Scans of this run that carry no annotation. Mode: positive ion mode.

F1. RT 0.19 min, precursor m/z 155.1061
ions:
  68.0169: 222
  68.9815: 385
  70.9796: 891
  83.0598: 229
  86.9922: 357
  88.9898: 999
  93.0445: 367
  105.0035: 247
  107.0010: 496
  110.0080: 241
  110.0705: 462
  112.0069: 413
  128.0175: 289
  130.0165: 429

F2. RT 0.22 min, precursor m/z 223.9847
ions:
  98.9751: 142
  108.9599: 484
  110.0700: 154
  116.9857: 201
  126.9699: 370
  134.9959: 178
  144.9797: 512
  154.9657: 157
  162.9904: 999
  163.9918: 159
  164.9886: 278
  172.9757: 188
  190.9837: 423
  218.9787: 199

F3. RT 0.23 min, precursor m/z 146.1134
ions:
  67.0528: 18
  69.0688: 54
  72.0796: 22
  84.0424: 149
  84.0788: 453
  85.0813: 15
  86.0944: 999
  87.0420: 377
  87.0976: 47
  88.0445: 24
  113.0255: 18
  128.1037: 41
  130.0825: 19
  146.1134: 143

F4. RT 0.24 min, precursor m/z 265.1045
ions:
  81.0431: 85
  122.0681: 999
  126.9688: 47
  138.9687: 57
  144.0439: 388
  154.9640: 67
  162.9895: 95
  172.9737: 64
  182.9578: 141
  190.9844: 113
  200.9678: 115
  218.9776: 251
  219.9777: 61
  220.9761: 49

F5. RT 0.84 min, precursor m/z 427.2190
ions:
  137.0725: 70
  153.1003: 108
  190.0982: 106
  208.1085: 220
  220.1101: 100
  238.1190: 94
  246.1243: 419
  248.1035: 152
  264.1344: 221
  266.1142: 439
  292.1289: 200
  310.1400: 999
  311.1427: 164
  427.2188: 388

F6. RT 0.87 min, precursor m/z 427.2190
ions:
  153.1003: 127
  163.0868: 101
  188.0712: 119
  190.0982: 95
  208.1083: 268
  220.1116: 88
  246.1234: 448
  248.1033: 181
  264.1346: 250
  266.1136: 467
  292.1293: 193
  310.1399: 999
  311.1433: 168
  427.2181: 366

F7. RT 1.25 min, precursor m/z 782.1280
ions:
  117.0669: 14
  144.0807: 999
  145.0843: 145
  161.1077: 190
  162.1128: 15
  622.0302: 157
  623.0338: 25

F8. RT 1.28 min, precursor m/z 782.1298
ions:
  143.0729: 15
  144.0808: 999
  145.0829: 164
  161.1072: 187
  162.1082: 19
  622.0275: 166
  623.0356: 29

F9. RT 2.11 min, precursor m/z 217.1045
ions:
  84.0792: 105
  103.0565: 83
  115.0536: 198
  123.0807: 101
  130.0691: 68
  142.0645: 95
  144.0797: 118
  160.0754: 609
  169.0768: 999
  170.0631: 78
  170.0790: 143
  182.1165: 160
  215.0845: 69
  217.1032: 163

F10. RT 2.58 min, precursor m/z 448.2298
ions:
  86.0966: 76
  102.0533: 51
  136.0775: 58
  148.0610: 121
  159.0906: 69
  174.0789: 96
  192.0874: 999
  193.0880: 69
  199.1461: 45
  218.1382: 344
  219.1397: 50
  237.1126: 46
  305.1705: 212
  333.1691: 50

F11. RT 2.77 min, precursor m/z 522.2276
ions:
  147.0439: 577
  155.1172: 121
  176.1089: 205
  204.0998: 147
  206.1183: 990
  207.1216: 124
  223.1422: 161
  277.1893: 405
  281.1212: 117
  294.2174: 948
  295.2195: 161
  320.1964: 206
  440.2549: 999
  441.2555: 362

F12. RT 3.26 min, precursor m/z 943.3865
ions:
  116.0715: 67
  229.1538: 216
  301.1400: 66
  329.1339: 359
  330.1359: 55
  345.1310: 169
  373.1238: 999
  374.1283: 174
  442.2167: 321
  443.2207: 104
  486.2080: 527
  487.2115: 123
  557.2769: 63
  601.2731: 102

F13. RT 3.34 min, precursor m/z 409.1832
ions:
  86.0966: 13
  110.0712: 24
  120.0805: 14
  136.0760: 30
  202.1081: 23
  217.1096: 11
  224.0472: 10
  251.0972: 32
  269.1601: 10
  279.0905: 13
  349.1831: 401
  350.1864: 69
  407.1880: 999

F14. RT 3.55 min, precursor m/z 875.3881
ions:
  215.1376: 28
  234.1240: 60
  262.1191: 54
  263.1376: 24
  282.1452: 35
  359.1708: 86
  376.1851: 55
  410.2005: 41
  517.2241: 48
  525.2263: 61
  614.2762: 999
  615.2789: 311
  616.2820: 52
  875.3889: 168

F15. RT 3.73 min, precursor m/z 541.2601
ions:
  70.0648: 23
  86.0964: 19
  116.0705: 36
  133.0854: 22
  136.0751: 19
  187.0898: 42
  213.1230: 292
  214.1251: 32
  215.0838: 48
  215.1384: 23
  481.2599: 97
  482.2643: 22
  539.2659: 999
  541.2607: 990

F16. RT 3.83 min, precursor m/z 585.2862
ions:
  89.0589: 18
  133.0857: 22
  187.1062: 10
  213.1227: 96
  229.1550: 16
  311.0674: 15
  424.1522: 12
  525.2867: 74
  526.2902: 18
  583.2919: 999
  585.2878: 438

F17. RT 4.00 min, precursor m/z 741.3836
ions:
  741.3847: 999
  741.7482: 7

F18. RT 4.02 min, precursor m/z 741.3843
ions:
  741.3843: 999

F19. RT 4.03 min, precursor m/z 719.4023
ions:
  87.0447: 18
  89.0596: 49
  99.0436: 11
  111.0436: 19
  131.0703: 11
  133.0852: 79
  155.0689: 28
  177.1114: 36
  199.0964: 12
  717.3632: 999

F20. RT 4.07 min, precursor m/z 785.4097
ions:
  785.4099: 999

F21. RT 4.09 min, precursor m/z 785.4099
ions:
  133.0851: 7
  785.4100: 999

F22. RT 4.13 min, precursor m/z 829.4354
ions:
  829.4359: 999

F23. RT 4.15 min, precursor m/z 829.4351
ions:
  133.0853: 6
  829.4352: 999

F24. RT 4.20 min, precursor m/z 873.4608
ions:
  133.0849: 6
  187.1056: 6
  229.1537: 11
  873.4606: 999

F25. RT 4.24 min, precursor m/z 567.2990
ions:
  89.0593: 58
  133.0849: 72
  177.1108: 24
  213.1219: 45
  217.1022: 20
  305.1561: 20
  349.1812: 23
  393.2076: 29
  437.2330: 25
  542.2744: 22
  564.2863: 245
  564.7883: 158
  565.2882: 79
  567.2946: 999

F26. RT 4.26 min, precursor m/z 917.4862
ions:
  89.0594: 7
  133.0854: 12
  229.1529: 6
  917.4866: 999

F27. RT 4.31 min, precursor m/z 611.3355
ions:
  89.0593: 227
  111.0431: 50
  133.0849: 312
  155.0695: 65
  177.1107: 98
  261.1289: 48
  287.1470: 51
  393.2068: 61
  437.2324: 67
  586.3001: 58
  608.3113: 999
  608.8131: 581
  609.3144: 308
  609.8148: 81

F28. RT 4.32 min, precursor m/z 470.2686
ions:
  87.0441: 34
  89.0593: 156
  133.0845: 120
  144.0763: 39
  156.0789: 94
  177.1104: 67
  229.0954: 46
  271.1422: 35
  285.1583: 156
  343.1628: 194
  344.1704: 999
  345.1734: 192
  447.2336: 32
  468.2454: 101

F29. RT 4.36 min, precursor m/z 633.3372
ions:
  89.0594: 47
  133.0850: 66
  177.1108: 20
  343.1632: 17
  349.1806: 15
  393.2061: 16
  437.2326: 23
  481.2591: 20
  608.3121: 14
  630.3242: 221
  630.8261: 131
  631.3275: 64
  631.8271: 21
  633.3329: 999

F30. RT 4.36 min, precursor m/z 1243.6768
ions:
  89.0593: 6
  133.0853: 14
  177.1099: 7
  1243.6765: 999

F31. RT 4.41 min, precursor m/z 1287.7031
ions:
  89.0590: 9
  133.0842: 19
  177.1110: 11
  287.1467: 5
  331.1715: 7
  1284.7396: 6
  1287.7020: 999

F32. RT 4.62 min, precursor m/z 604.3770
ions:
  73.0303: 91
  80.0561: 97
  87.0458: 119
  89.0616: 678
  102.0696: 252
  124.0831: 239
  133.0885: 999
  146.0963: 106
  155.1019: 132
  177.1155: 326
  343.1715: 147
  344.1783: 79
  464.2297: 110
  466.2445: 63

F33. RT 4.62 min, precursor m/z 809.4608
ions:
  89.0616: 61
  133.0884: 121
  177.1154: 53
  393.2182: 20
  437.2435: 23
  481.2709: 27
  525.2977: 29
  569.3253: 26
  613.3530: 17
  806.4490: 105
  806.9514: 97
  807.4519: 52
  807.9546: 22
  809.4580: 999

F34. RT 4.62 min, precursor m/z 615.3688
ions:
  89.0616: 698
  133.0884: 999
  144.0795: 343
  166.0926: 161
  177.1156: 551
  221.1421: 181
  313.1596: 88
  325.1576: 93
  365.1544: 483
  366.1612: 195
  490.2414: 212
  491.2466: 129
  492.2535: 104
  613.3112: 302

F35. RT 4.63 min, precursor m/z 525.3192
ions:
  87.0460: 219
  89.0615: 999
  99.0472: 116
  111.0457: 140
  113.0614: 95
  133.0883: 875
  134.0915: 78
  137.0627: 118
  155.0737: 120
  175.0989: 73
  177.1154: 227
  180.1047: 78
  523.3005: 459
  523.8027: 166

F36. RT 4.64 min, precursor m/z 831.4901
ions:
  89.0634: 55
  133.0909: 96
  177.1194: 40
  349.1967: 16
  437.2531: 21
  481.2800: 23
  525.3091: 25
  569.3351: 21
  613.3630: 19
  828.4788: 106
  828.9802: 104
  829.4820: 56
  829.9811: 25
  831.4869: 999

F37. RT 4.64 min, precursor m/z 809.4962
ions:
  87.0475: 124
  89.0633: 494
  131.0751: 88
  133.0910: 999
  134.0947: 70
  137.0652: 81
  155.0764: 72
  175.1029: 80
  177.1185: 417
  221.1465: 81
  243.1326: 67
  806.4651: 168
  806.9680: 153
  807.4661: 90

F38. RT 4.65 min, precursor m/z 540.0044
ions:
  87.0473: 222
  89.0632: 871
  95.0528: 71
  99.0480: 73
  111.0481: 108
  113.0636: 80
  131.0749: 67
  133.0908: 999
  134.0944: 64
  137.0648: 109
  155.0757: 113
  177.1190: 245
  180.1091: 160
  408.2279: 60

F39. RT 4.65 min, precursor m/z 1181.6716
ions:
  343.1787: 93
  344.1824: 22
  466.2514: 15
  467.2585: 29
  591.3402: 999
  592.3432: 370
  593.3502: 113
  594.3563: 29

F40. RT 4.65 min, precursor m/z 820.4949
ions:
  87.0479: 111
  89.0633: 535
  133.0910: 999
  177.1188: 312
  305.1696: 139
  349.1953: 169
  393.2251: 234
  437.2520: 249
  481.2796: 304
  525.3074: 380
  526.3118: 97
  569.3356: 304
  613.3636: 246
  657.3889: 136

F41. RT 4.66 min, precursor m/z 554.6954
ions:
  87.0499: 222
  89.0656: 938
  95.0554: 69
  99.0508: 89
  111.0515: 131
  113.0672: 105
  131.0790: 83
  133.0947: 999
  137.0684: 142
  155.0806: 102
  177.1238: 275
  367.1544: 105
  481.2944: 79
  525.3234: 76

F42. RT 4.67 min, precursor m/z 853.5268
ions:
  89.0656: 47
  133.0947: 99
  177.1236: 47
  393.2362: 15
  437.2637: 19
  481.2951: 22
  525.3223: 28
  569.3515: 26
  613.3787: 19
  850.5158: 74
  851.0173: 75
  851.5181: 40
  852.0196: 19
  853.5247: 999

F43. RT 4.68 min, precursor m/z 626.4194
ions:
  89.0657: 904
  102.0749: 228
  124.0880: 277
  133.0940: 999
  177.1236: 424
  180.1130: 411
  301.1757: 333
  343.1887: 717
  344.1928: 297
  466.2646: 418
  467.2705: 260
  468.2747: 165
  623.0724: 838
  624.0748: 237

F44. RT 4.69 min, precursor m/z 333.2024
ions:
  213.1165: 180
  217.1484: 130
  227.1330: 212
  228.1401: 176
  241.1497: 163
  242.1567: 134
  243.1655: 618
  245.1449: 701
  257.1817: 999
  258.1851: 139
  260.1690: 261
  287.1578: 164
  301.1750: 261
  302.1822: 399

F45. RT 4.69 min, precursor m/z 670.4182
ions:
  89.0657: 59
  102.0742: 12
  124.0889: 17
  133.0945: 101
  144.0866: 25
  155.1088: 11
  166.1001: 13
  177.1232: 53
  221.1531: 15
  445.1900: 16
  667.4095: 28
  667.9133: 19
  668.4084: 12
  670.4183: 999

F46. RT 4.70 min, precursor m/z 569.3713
ions:
  87.0500: 194
  89.0658: 824
  95.0556: 82
  111.0514: 103
  113.0668: 109
  133.0946: 999
  134.0984: 82
  137.0685: 117
  155.0799: 87
  177.1235: 302
  178.0978: 101
  180.1145: 81
  567.3553: 171
  567.8558: 84

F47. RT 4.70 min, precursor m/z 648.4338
ions:
  89.0657: 310
  102.0736: 141
  133.0943: 484
  156.0871: 327
  177.1236: 200
  227.1291: 200
  309.1079: 366
  394.2020: 999
  395.2061: 221
  422.1987: 143
  549.2827: 139
  576.3278: 140
  577.2827: 165
  620.3246: 247

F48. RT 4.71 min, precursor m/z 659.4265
ions:
  89.0656: 739
  133.0945: 999
  144.0862: 254
  159.1019: 252
  166.0988: 263
  177.1241: 550
  180.1136: 171
  221.1508: 189
  229.1684: 197
  236.1072: 153
  280.1019: 216
  456.2424: 235
  516.2675: 155
  656.3967: 150

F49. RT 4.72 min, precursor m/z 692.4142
ions:
  89.0633: 31
  133.0911: 44
  144.0825: 23
  166.0964: 19
  177.1190: 28
  188.1111: 11
  221.1475: 11
  689.4035: 26
  689.9091: 18
  690.4088: 11
  692.4144: 999

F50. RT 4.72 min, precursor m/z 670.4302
ions:
  80.0574: 118
  87.0477: 109
  89.0636: 584
  102.0711: 239
  124.0847: 292
  131.0761: 72
  133.0909: 999
  146.0992: 122
  155.1044: 118
  177.1189: 352
  221.1474: 77
  427.1663: 98
  445.1772: 321
  535.2728: 78

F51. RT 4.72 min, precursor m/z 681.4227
ions:
  87.0476: 96
  89.0633: 641
  124.0859: 95
  133.0910: 999
  144.0824: 369
  155.1050: 72
  166.0963: 244
  177.1191: 545
  188.1105: 95
  221.1469: 170
  343.1799: 94
  677.8937: 145
  678.3856: 367
  679.3802: 187

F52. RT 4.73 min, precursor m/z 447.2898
ions:
  73.0318: 287
  80.0577: 125
  87.0480: 139
  89.0635: 999
  102.0715: 264
  110.0759: 84
  124.0855: 215
  131.0759: 70
  133.0914: 755
  156.0818: 98
  177.1189: 258
  286.2231: 117
  404.3033: 100
  447.2933: 84

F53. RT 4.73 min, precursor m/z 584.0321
ions:
  87.0476: 165
  89.0634: 775
  95.0527: 75
  111.0493: 79
  113.0633: 76
  131.0751: 70
  133.0908: 999
  134.0948: 75
  137.0648: 114
  155.0762: 91
  177.1189: 311
  180.1092: 173
  341.1645: 79
  525.3124: 67

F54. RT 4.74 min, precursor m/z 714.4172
ions:
  89.0620: 27
  133.0891: 47
  144.0801: 28
  166.0939: 22
  177.1161: 30
  188.1073: 10
  210.1211: 6
  221.1440: 10
  711.4099: 25
  711.9109: 21
  712.4130: 8
  714.4175: 999

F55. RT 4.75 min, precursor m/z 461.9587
ions:
  73.0306: 350
  80.0567: 206
  87.0460: 170
  89.0620: 999
  102.0701: 342
  103.0418: 47
  115.0779: 44
  124.0835: 256
  133.0891: 948
  134.0918: 72
  146.0973: 84
  177.1163: 245
  180.1060: 45
  231.1217: 47

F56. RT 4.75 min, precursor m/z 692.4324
ions:
  80.0568: 72
  87.0461: 128
  89.0620: 605
  102.0701: 208
  124.0833: 235
  131.0734: 74
  133.0890: 999
  134.0923: 88
  146.0973: 125
  155.1027: 98
  177.1161: 419
  180.1063: 80
  221.1422: 77
  229.1603: 65

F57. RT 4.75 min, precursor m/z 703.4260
ions:
  87.0466: 82
  89.0620: 557
  133.0889: 999
  144.0803: 329
  166.0935: 258
  177.1163: 537
  180.1061: 140
  188.1073: 79
  221.1436: 171
  400.1432: 96
  699.8950: 216
  700.3948: 197
  700.8951: 95
  701.4040: 103

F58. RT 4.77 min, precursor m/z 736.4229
ions:
  89.0610: 29
  133.0876: 50
  144.0786: 25
  166.0918: 25
  177.1141: 28
  180.1043: 7
  188.1052: 15
  221.1410: 9
  250.1109: 15
  343.1702: 8
  733.4156: 24
  733.9164: 18
  734.4189: 12
  736.4228: 999

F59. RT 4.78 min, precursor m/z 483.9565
ions:
  73.0297: 205
  89.0610: 918
  102.0687: 239
  124.0816: 233
  133.0877: 999
  144.0789: 181
  146.0956: 129
  177.1143: 486
  331.1700: 132
  349.1879: 137
  358.1570: 192
  359.1640: 349
  393.2141: 142
  437.2397: 150

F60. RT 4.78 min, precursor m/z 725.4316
ions:
  87.0455: 97
  89.0610: 598
  131.0713: 95
  133.0875: 999
  144.0786: 404
  166.0916: 270
  177.1140: 504
  180.1050: 88
  188.1057: 114
  221.1424: 176
  721.9041: 224
  722.3980: 228
  722.8985: 111
  723.3926: 153

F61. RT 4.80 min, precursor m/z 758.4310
ions:
  89.0603: 33
  133.0864: 59
  134.0906: 5
  144.0778: 31
  166.0909: 25
  177.1135: 40
  188.1041: 17
  210.1172: 8
  221.1402: 10
  232.1314: 5
  755.4227: 24
  755.9281: 23
  756.4291: 9
  758.4315: 999

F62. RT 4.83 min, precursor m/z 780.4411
ions:
  89.0600: 33
  133.0863: 65
  144.0770: 32
  166.0901: 29
  177.1125: 39
  188.1033: 18
  210.1164: 10
  221.1393: 12
  777.4307: 25
  777.9355: 18
  778.4379: 10
  780.4414: 999

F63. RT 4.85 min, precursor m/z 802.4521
ions:
  89.0598: 32
  133.0857: 63
  134.0888: 8
  144.0769: 30
  166.0896: 27
  177.1116: 44
  188.1024: 17
  210.1160: 11
  221.1385: 13
  232.1289: 6
  799.4431: 22
  799.9520: 23
  800.4514: 13
  802.4522: 999

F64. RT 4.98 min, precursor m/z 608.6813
ions:
  73.0268: 138
  80.0525: 141
  87.0417: 122
  89.0574: 679
  102.0648: 307
  124.0768: 336
  133.0822: 999
  144.0730: 87
  146.0897: 127
  155.0948: 103
  166.0852: 80
  177.1071: 398
  180.0970: 701
  303.1620: 310

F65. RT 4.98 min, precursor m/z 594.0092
ions:
  73.0265: 156
  80.0526: 152
  87.0417: 141
  89.0574: 683
  102.0648: 328
  124.0773: 317
  133.0820: 999
  146.0895: 133
  155.0949: 83
  177.1073: 360
  301.1462: 98
  343.1561: 570
  344.1612: 210
  591.2994: 109

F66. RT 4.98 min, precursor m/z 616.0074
ions:
  80.0526: 84
  87.0417: 109
  89.0573: 676
  102.0646: 200
  124.0771: 219
  133.0823: 999
  144.0727: 270
  146.0900: 145
  166.0852: 169
  177.1072: 567
  221.1313: 141
  393.1981: 91
  613.9850: 98
  614.3228: 100

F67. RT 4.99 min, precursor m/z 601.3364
ions:
  73.0271: 153
  80.0524: 116
  87.0419: 170
  89.0574: 740
  102.0645: 312
  103.0364: 175
  124.0769: 330
  133.0823: 999
  144.0727: 230
  146.0894: 186
  166.0849: 137
  177.1072: 523
  221.1321: 141
  599.3123: 92

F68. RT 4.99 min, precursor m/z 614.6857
ions:
  80.0526: 96
  87.0420: 102
  89.0574: 667
  102.0651: 216
  124.0769: 271
  133.0823: 999
  144.0728: 264
  146.0900: 156
  166.0857: 133
  177.1072: 518
  180.0970: 539
  181.1004: 132
  221.1323: 155
  303.1622: 106

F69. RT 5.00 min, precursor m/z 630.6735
ions:
  73.0254: 89
  87.0398: 121
  89.0557: 677
  102.0629: 191
  124.0746: 205
  133.0797: 999
  144.0697: 240
  146.0869: 120
  166.0821: 158
  177.1040: 513
  188.0950: 84
  221.1283: 133
  531.3657: 169
  628.6475: 86

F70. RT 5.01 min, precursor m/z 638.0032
ions:
  89.0558: 546
  102.0628: 193
  124.0748: 218
  133.0797: 999
  144.0702: 267
  146.0869: 96
  155.0920: 94
  166.0823: 188
  177.1040: 499
  180.0932: 89
  188.0940: 107
  221.1283: 140
  635.3137: 118
  635.6492: 109

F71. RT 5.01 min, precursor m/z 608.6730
ions:
  89.0557: 58
  124.0714: 79
  133.0796: 92
  164.0629: 36
  177.1035: 35
  180.0936: 999
  181.0967: 98
  182.0725: 87
  287.1263: 55
  303.1563: 470
  304.1595: 77
  317.1353: 41
  484.2214: 181
  485.2237: 45

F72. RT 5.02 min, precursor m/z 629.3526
ions:
  80.0508: 101
  87.0405: 110
  89.0556: 620
  102.0626: 205
  124.0745: 222
  133.0797: 999
  144.0701: 233
  146.0868: 150
  166.0819: 167
  177.1038: 544
  180.0930: 117
  221.1278: 112
  329.1323: 308
  531.3658: 193

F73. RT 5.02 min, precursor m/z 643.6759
ions:
  87.0402: 90
  89.0557: 656
  102.0626: 224
  124.0748: 245
  133.0796: 999
  134.0832: 77
  144.0703: 276
  146.0869: 131
  155.0915: 79
  166.0822: 207
  177.1039: 548
  188.0942: 84
  206.0717: 88
  221.1284: 156

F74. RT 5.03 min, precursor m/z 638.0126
ions:
  73.0242: 144
  80.0497: 139
  87.0390: 160
  89.0545: 691
  102.0613: 316
  124.0726: 316
  133.0776: 999
  144.0680: 88
  146.0846: 120
  155.0893: 105
  177.1013: 369
  180.0912: 255
  221.1246: 71
  303.1515: 84

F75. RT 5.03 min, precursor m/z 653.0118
ions:
  73.0244: 109
  80.0498: 89
  87.0388: 113
  89.0542: 583
  102.0612: 287
  124.0729: 302
  131.0619: 71
  133.0776: 999
  144.0680: 118
  146.0848: 144
  155.0893: 124
  166.0798: 101
  177.1012: 440
  221.1248: 98

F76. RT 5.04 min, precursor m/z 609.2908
ions:
  89.0545: 32
  124.0688: 68
  133.0778: 38
  164.0606: 43
  180.0908: 999
  181.0942: 115
  182.0699: 89
  287.1216: 54
  303.1515: 347
  304.1550: 68
  317.1310: 47
  361.1537: 26
  484.2146: 160
  485.2167: 54

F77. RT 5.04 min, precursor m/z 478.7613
ions:
  73.0241: 481
  80.0501: 226
  87.0386: 192
  89.0545: 959
  102.0611: 343
  124.0727: 239
  133.0777: 999
  177.1006: 363
  180.0906: 119
  245.1125: 586
  299.1209: 145
  330.1371: 129
  358.1291: 340
  359.1379: 311

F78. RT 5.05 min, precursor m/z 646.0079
ions:
  73.0242: 105
  80.0503: 101
  87.0388: 147
  89.0542: 677
  102.0614: 270
  103.0332: 99
  124.0729: 307
  133.0778: 999
  144.0681: 215
  146.0845: 158
  155.0894: 105
  166.0795: 158
  177.1010: 488
  221.1250: 150

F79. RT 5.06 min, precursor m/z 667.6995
ions:
  73.0248: 127
  80.0504: 118
  87.0396: 142
  89.0550: 686
  102.0621: 299
  124.0739: 279
  133.0786: 999
  134.0821: 61
  144.0690: 103
  146.0855: 136
  155.0903: 111
  166.0809: 77
  177.1026: 400
  221.1262: 83

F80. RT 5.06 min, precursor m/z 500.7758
ions:
  73.0247: 367
  80.0507: 218
  87.0395: 182
  89.0551: 996
  102.0619: 373
  111.0670: 53
  124.0738: 349
  131.0631: 55
  133.0786: 999
  134.0820: 77
  146.0854: 97
  155.0908: 69
  177.1026: 356
  261.0963: 186

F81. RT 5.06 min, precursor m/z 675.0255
ions:
  80.0503: 87
  87.0396: 103
  89.0551: 619
  102.0619: 185
  124.0738: 235
  133.0787: 999
  144.0688: 298
  146.0861: 145
  155.0909: 84
  166.0809: 209
  177.1025: 579
  188.0927: 103
  221.1261: 165
  672.6680: 77

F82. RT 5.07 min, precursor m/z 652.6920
ions:
  73.0246: 86
  80.0506: 123
  87.0394: 159
  89.0550: 655
  102.0619: 320
  124.0737: 266
  133.0784: 999
  144.0697: 100
  146.0860: 186
  155.0910: 114
  166.0800: 135
  177.1023: 410
  180.0921: 104
  221.1245: 74

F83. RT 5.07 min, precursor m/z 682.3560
ions:
  73.0249: 107
  80.0503: 94
  87.0395: 126
  89.0550: 606
  102.0622: 271
  124.0737: 303
  131.0629: 71
  133.0787: 999
  144.0692: 112
  146.0858: 135
  155.0904: 138
  166.0808: 91
  177.1025: 455
  221.1262: 97

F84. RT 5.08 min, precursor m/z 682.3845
ions:
  73.0258: 133
  80.0515: 118
  87.0406: 133
  89.0562: 711
  102.0635: 277
  124.0753: 307
  133.0805: 999
  144.0709: 120
  146.0881: 138
  155.0930: 94
  166.0831: 100
  177.1050: 385
  192.0938: 138
  221.1297: 82

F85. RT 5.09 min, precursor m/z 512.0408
ions:
  73.0259: 338
  80.0514: 168
  87.0406: 189
  89.0563: 868
  102.0636: 449
  124.0754: 314
  131.0641: 49
  133.0803: 999
  134.0838: 62
  144.0706: 56
  146.0876: 97
  155.0929: 47
  166.0828: 60
  177.1046: 356

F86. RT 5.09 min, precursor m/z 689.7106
ions:
  80.0512: 76
  87.0406: 79
  89.0563: 581
  102.0636: 169
  117.0866: 61
  124.0753: 229
  131.0649: 73
  133.0805: 999
  144.0711: 247
  146.0874: 118
  166.0832: 178
  177.1049: 471
  188.0961: 87
  221.1299: 134

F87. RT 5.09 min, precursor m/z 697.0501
ions:
  73.0259: 107
  80.0514: 103
  87.0409: 122
  89.0562: 586
  102.0634: 273
  124.0757: 286
  133.0805: 999
  134.0836: 70
  144.0710: 116
  146.0876: 151
  155.0927: 114
  166.0823: 115
  177.1049: 438
  221.1294: 102

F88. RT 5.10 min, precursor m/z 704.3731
ions:
  87.0404: 103
  89.0562: 550
  102.0633: 161
  124.0752: 200
  133.0805: 958
  144.0712: 280
  146.0877: 127
  166.0829: 202
  177.1049: 527
  188.0952: 97
  221.1293: 162
  458.1884: 124
  702.3612: 83
  704.3665: 999

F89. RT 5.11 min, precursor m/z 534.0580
ions:
  73.0266: 340
  80.0522: 182
  87.0416: 200
  89.0573: 986
  102.0647: 379
  124.0769: 297
  131.0659: 61
  133.0818: 999
  134.0852: 57
  144.0727: 61
  146.0893: 117
  155.0941: 71
  177.1068: 355
  221.1307: 47

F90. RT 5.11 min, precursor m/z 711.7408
ions:
  73.0266: 85
  80.0526: 92
  87.0415: 112
  89.0572: 596
  102.0646: 277
  124.0770: 283
  133.0819: 999
  134.0856: 70
  144.0722: 121
  146.0893: 116
  155.0947: 119
  166.0849: 110
  177.1069: 443
  221.1316: 97

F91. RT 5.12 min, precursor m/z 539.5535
ions:
  73.0266: 240
  80.0521: 166
  87.0416: 164
  89.0571: 798
  102.0645: 358
  124.0770: 337
  133.0819: 999
  144.0723: 149
  146.0898: 148
  177.1071: 436
  221.1311: 86
  393.1981: 81
  481.2495: 82
  525.2737: 88

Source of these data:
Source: Homo sapiens
Mass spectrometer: maXis
Material: feces (swab extract)
Method: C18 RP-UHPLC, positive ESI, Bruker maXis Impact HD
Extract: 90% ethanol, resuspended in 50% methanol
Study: feeding study
Keywords: human, fecal, swab wash test
Repository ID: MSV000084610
